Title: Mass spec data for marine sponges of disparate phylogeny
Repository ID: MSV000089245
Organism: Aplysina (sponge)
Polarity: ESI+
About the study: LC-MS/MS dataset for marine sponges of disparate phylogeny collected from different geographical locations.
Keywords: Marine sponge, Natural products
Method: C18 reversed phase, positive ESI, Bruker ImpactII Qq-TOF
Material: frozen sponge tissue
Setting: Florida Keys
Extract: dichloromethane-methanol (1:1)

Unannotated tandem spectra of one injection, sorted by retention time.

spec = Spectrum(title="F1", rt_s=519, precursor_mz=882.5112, mz_array=np.array([468.3082,184.0728,104.1070,469.3118,470.3140,450.2987]), intensity_array=np.array([100,35,24,23,4,4]))

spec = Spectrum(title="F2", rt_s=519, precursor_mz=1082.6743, mz_array=np.array([294.8785,438.9322,292.8803,296.8765,436.9344,264.8676,440.9299,418.9062,262.8697,725.7734,266.8652,319.8735,439.9345,420.9046,727.7708,416.9085,405.9096,723.7754,278.8841,295.8810,240.9724,317.8602,100.0402,345.8867,333.8531,242.9714,74.0242,1064.6653]), intensity_array=np.array([100,84,52,43,39,38,38,21,19,18,17,14,14,13,12,11,11,10,9,8,8,8,8,8,7,7,7,6]))

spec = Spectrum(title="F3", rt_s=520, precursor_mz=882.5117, mz_array=np.array([468.3084,184.0731,469.3118,104.1070,450.2974,470.3153,119.0853,185.0760]), intensity_array=np.array([100,29,25,23,4,4,3,2]))

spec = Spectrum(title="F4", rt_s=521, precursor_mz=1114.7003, mz_array=np.array([294.8785,438.9322,292.8806,436.9338,440.9302,296.8763,418.9066,445.9169,802.8207,439.9352,319.8739,405.9105,775.8104,278.8832,800.8223,416.9081,443.9190,420.9052,804.8194,392.9261,447.9154,295.8820,276.9733,100.0393,437.9386,784.8095,773.8116,345.8895]), intensity_array=np.array([100,100,48,48,42,41,28,21,20,15,14,12,11,11,11,11,10,10,10,9,9,9,8,8,8,8,8,8]))

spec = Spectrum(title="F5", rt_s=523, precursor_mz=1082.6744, mz_array=np.array([294.8784,438.9325,292.8805,436.9344,296.8767,440.9304,264.8676,418.9059,725.7734,266.8661,262.8698,405.9109,723.7757,319.8746,295.8809,439.9350,727.7707,437.9370,420.9053,416.9076,1064.6656,240.9720,278.8831,100.0396,317.8605,345.8873,293.8819,743.7862]), intensity_array=np.array([100,93,45,40,38,37,34,22,17,16,15,13,12,11,11,11,11,9,9,9,9,7,7,7,7,7,7,7]))

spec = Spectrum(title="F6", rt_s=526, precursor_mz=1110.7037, mz_array=np.array([294.8789,438.9330,436.9346,292.8808,418.9070,296.8766,445.9178,800.8237,440.9314,802.8203,416.9088,443.9188,773.8137,405.9113,276.9735,319.8745,278.8835,317.8764,775.8115,403.9129,439.9356,240.9731,392.9247,437.9395,100.0392,782.8125,276.8855,755.8016]), intensity_array=np.array([100,93,80,75,24,23,21,20,20,20,19,16,14,13,13,12,12,11,11,10,9,9,9,9,9,9,8,8]))

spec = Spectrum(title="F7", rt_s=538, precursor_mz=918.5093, mz_array=np.array([482.3242,504.3066,104.1068,184.0728,445.2325,505.3095,483.3282,446.2359]), intensity_array=np.array([100,66,43,26,26,17,11,5]))

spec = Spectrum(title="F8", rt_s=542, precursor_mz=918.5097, mz_array=np.array([504.3061,104.1071,445.2335,505.3087,482.3243,446.2358,184.0739,506.3130,86.0963,105.1096]), intensity_array=np.array([100,37,35,27,18,7,4,4,2,2]))

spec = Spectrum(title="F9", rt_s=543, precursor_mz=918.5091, mz_array=np.array([504.3060,104.1070,445.2330,505.3093,482.3239,446.2354,506.3126,184.0729]), intensity_array=np.array([100,35,34,26,11,7,4,3]))

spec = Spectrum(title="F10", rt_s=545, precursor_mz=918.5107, mz_array=np.array([504.3062,104.1069,445.2328,505.3102,482.3222,446.2369,506.3131]), intensity_array=np.array([100,33,33,22,8,6,4]))

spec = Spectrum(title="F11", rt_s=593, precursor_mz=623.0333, mz_array=np.array([540.0063,623.0345,475.9946,558.0148,477.9895]), intensity_array=np.array([100,91,38,35,32]))

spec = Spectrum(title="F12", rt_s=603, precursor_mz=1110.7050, mz_array=np.array([438.9325,294.8785,436.9346,292.8808,418.9061,416.9081,440.9300,276.9729,319.8749,773.8104,802.8201,296.8768,800.8245,317.8757,392.9261,757.7994,775.8107,390.9271,755.8022,405.9112,278.8838,100.0392,709.8801,343.8918,1094.6930,345.8888,1096.6924,278.9709]), intensity_array=np.array([100,83,75,63,34,26,25,24,21,19,18,18,18,17,16,16,15,15,15,14,14,13,12,12,11,11,11,11]))

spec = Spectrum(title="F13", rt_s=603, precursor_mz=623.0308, mz_array=np.array([623.0325,540.0067,477.9907,475.9942,393.9701,558.0166]), intensity_array=np.array([100,74,39,34,30,26]))

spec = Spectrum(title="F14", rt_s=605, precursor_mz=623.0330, mz_array=np.array([623.0336,540.0063,477.9908,558.0167]), intensity_array=np.array([100,83,40,31]))

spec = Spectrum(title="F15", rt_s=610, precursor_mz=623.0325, mz_array=np.array([623.0322,540.0058,184.0728,475.9936,477.9886,558.0158,393.9713]), intensity_array=np.array([100,81,48,41,40,38,30]))

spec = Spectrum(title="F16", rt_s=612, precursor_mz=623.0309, mz_array=np.array([623.0311,540.0050,558.0157,477.9892,393.9686,184.0733,475.9944,331.9529]), intensity_array=np.array([100,98,36,34,26,26,25,25]))

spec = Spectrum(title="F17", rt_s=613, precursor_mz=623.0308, mz_array=np.array([623.0330,540.0074,393.9703,477.9913,184.0725,558.0180]), intensity_array=np.array([100,77,42,30,28,23]))

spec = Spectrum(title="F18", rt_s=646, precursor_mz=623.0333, mz_array=np.array([623.0330,540.0054,477.9897,393.9704,558.0162,475.9918,455.9874]), intensity_array=np.array([100,93,39,33,31,30,24]))

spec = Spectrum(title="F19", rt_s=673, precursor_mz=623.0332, mz_array=np.array([623.0329,540.0065,477.9901,558.0196,393.9714,184.0740]), intensity_array=np.array([100,80,37,32,26,25]))

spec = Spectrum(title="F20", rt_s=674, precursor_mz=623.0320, mz_array=np.array([623.0322,540.0081,477.9880,393.9700,558.0163,475.9955]), intensity_array=np.array([100,70,45,41,28,28]))

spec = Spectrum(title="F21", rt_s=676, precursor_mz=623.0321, mz_array=np.array([623.0334,540.0068,393.9691,477.9899,475.9964,558.0165]), intensity_array=np.array([100,86,33,33,27,25]))

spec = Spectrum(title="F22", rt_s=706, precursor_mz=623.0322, mz_array=np.array([623.0316,540.0067,558.0162,455.9863,477.9900,393.9708]), intensity_array=np.array([100,95,34,34,31,30]))

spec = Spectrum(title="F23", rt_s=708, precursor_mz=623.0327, mz_array=np.array([623.0328,540.0060,477.9861,393.9715,558.0174,455.9859,475.9927]), intensity_array=np.array([100,87,45,44,38,32,26]))

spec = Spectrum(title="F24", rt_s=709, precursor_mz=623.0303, mz_array=np.array([540.0070,623.0325,558.0167,477.9923,393.9705,475.9920,455.9881]), intensity_array=np.array([100,97,43,34,33,32,30]))

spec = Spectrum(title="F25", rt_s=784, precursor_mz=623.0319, mz_array=np.array([623.0329,540.0068,620.2914,477.9910,558.0174,475.9940]), intensity_array=np.array([100,81,44,42,37,32]))

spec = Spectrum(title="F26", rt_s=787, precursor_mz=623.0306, mz_array=np.array([540.0052,623.0324,620.2913,477.9893,393.9702]), intensity_array=np.array([100,91,46,39,34]))

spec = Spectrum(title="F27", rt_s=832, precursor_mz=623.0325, mz_array=np.array([623.0323,540.0063,477.9910,393.9716]), intensity_array=np.array([100,98,43,32]))

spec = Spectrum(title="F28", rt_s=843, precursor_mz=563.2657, mz_array=np.array([563.2654,282.2791,184.0734,104.1072,283.2821,504.2526,265.2523,125.0000,86.0966,247.2421,83.0862,97.1015,135.1177,95.0861,149.1324,505.2558,100.0759,111.1175,111.0806,490.2386,109.1014,114.0914,503.2448]), intensity_array=np.array([100,90,39,21,17,8,5,4,4,4,4,3,3,3,3,3,3,2,2,2,2,2,2]))

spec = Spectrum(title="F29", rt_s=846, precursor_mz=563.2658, mz_array=np.array([563.2657,282.2789,184.0739,104.1072,504.2512,283.2829,505.2568,86.0972,124.9995]), intensity_array=np.array([100,29,16,10,8,6,3,2,2]))

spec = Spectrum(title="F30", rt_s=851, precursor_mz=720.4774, mz_array=np.array([184.0736,204.0868,186.0772,185.0768]), intensity_array=np.array([100,14,5,5]))

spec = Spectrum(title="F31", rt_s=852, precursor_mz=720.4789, mz_array=np.array([184.0732,204.0867,185.0768,186.0773]), intensity_array=np.array([100,10,5,4]))

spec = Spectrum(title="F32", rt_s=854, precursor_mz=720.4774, mz_array=np.array([184.0732,204.0868,185.0764,186.0755]), intensity_array=np.array([100,11,5,4]))

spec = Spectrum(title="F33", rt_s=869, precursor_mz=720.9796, mz_array=np.array([184.0732,204.0870,185.0766,138.0552,126.0546,86.0969,407.1667,186.0771]), intensity_array=np.array([100,11,5,5,4,4,4,4]))

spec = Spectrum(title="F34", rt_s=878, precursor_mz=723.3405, mz_array=np.array([184.0733,723.3409,720.5552,721.5590,185.0772,204.0870,86.0970,423.1908,186.0769,323.1368,138.0551,125.0005,401.2090,126.0558,245.0935]), intensity_array=np.array([100,68,15,8,7,7,5,4,4,4,4,3,3,3,2]))

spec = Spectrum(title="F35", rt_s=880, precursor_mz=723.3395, mz_array=np.array([184.0733,723.3403,720.5542,721.5568,204.0869,185.0764,138.0552,186.0770,401.2096,423.1915,245.0945,126.0549,125.0013]), intensity_array=np.array([100,65,16,8,7,6,4,4,4,3,3,3,3]))

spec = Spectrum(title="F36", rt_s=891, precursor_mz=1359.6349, mz_array=np.array([691.3139,692.3178,669.3315,693.3197,1359.6372,670.3370,686.3578,687.3607,204.0873]), intensity_array=np.array([100,38,10,7,7,6,4,3,3]))

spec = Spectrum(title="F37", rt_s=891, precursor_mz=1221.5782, mz_array=np.array([691.3148,692.3177,669.3339,670.3366,686.3579,204.0869,693.3207,687.3628,671.3413]), intensity_array=np.array([100,34,18,11,7,6,6,5,4]))

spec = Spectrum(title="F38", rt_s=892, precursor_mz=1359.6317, mz_array=np.array([691.3143,692.3182,669.3315,1359.6362,670.3371,693.3235,204.0866,686.3587]), intensity_array=np.array([100,36,10,8,6,6,5,3]))

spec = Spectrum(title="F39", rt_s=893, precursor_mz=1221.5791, mz_array=np.array([691.3138,692.3168,669.3334,670.3354,204.0875,687.3610,693.3204,686.3600]), intensity_array=np.array([100,37,14,13,8,7,6,5]))

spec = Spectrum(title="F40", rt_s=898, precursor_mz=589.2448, mz_array=np.array([589.2448,435.3845,529.2235,530.2294,533.2548,485.2339,436.3872,531.2329,534.2582,486.2367,471.2177]), intensity_array=np.array([100,17,15,12,9,8,4,4,3,3,3]))

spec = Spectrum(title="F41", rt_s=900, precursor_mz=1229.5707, mz_array=np.array([593.2758,594.2790,589.2449,595.2822,590.2479]), intensity_array=np.array([100,38,13,8,7]))

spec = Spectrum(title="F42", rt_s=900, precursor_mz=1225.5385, mz_array=np.array([593.2761,589.2452,594.2791,590.2485,435.3841,591.2537,590.4182]), intensity_array=np.array([100,34,13,12,3,2,2]))

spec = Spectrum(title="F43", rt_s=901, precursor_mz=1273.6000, mz_array=np.array([637.3061,581.2432,638.3098,582.2466,1273.6025,639.3127,204.0863,583.2497,525.1812]), intensity_array=np.array([100,37,36,12,10,7,3,2,2]))

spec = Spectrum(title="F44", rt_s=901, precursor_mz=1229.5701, mz_array=np.array([593.2762,594.2798,589.2451,590.2486,595.2825,435.3835,591.2552]), intensity_array=np.array([100,38,17,8,8,2,2]))

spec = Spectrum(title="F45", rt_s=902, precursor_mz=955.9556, mz_array=np.array([637.3068,638.3099,581.2438,582.2477,639.3116,204.0863,525.1818]), intensity_array=np.array([100,35,27,11,8,3,3]))

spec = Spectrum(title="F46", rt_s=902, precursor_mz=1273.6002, mz_array=np.array([637.3058,581.2430,638.3095,582.2462,1273.6029,639.3116,204.0866,525.1812,583.2498]), intensity_array=np.array([100,35,33,13,10,8,4,2,2]))

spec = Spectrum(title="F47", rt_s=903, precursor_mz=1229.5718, mz_array=np.array([593.2761,594.2794,589.2449,590.2488,595.2825,591.2557,435.3843]), intensity_array=np.array([100,38,19,9,8,4,2]))

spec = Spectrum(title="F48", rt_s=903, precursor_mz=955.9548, mz_array=np.array([637.3060,638.3104,581.2429,582.2471,639.3115,204.0866]), intensity_array=np.array([100,34,25,11,8,4]))

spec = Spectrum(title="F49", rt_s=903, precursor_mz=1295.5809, mz_array=np.array([659.2877,660.2918,637.3068,638.3101,1295.5864,654.3344,661.2958,639.3113,655.3390]), intensity_array=np.array([100,29,26,15,9,6,6,5,4]))

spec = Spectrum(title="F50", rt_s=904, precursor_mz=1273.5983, mz_array=np.array([637.3052,581.2429,638.3098,582.2469,204.0866,1273.6022,639.3119,350.1427,525.1793,407.1654,186.0764]), intensity_array=np.array([100,38,31,12,10,9,8,3,3,3,3]))

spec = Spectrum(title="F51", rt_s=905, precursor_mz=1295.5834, mz_array=np.array([659.2871,660.2907,637.3046,638.3087,1295.5839,654.3313,204.0862,661.2946]), intensity_array=np.array([100,39,26,17,8,7,6,5]))
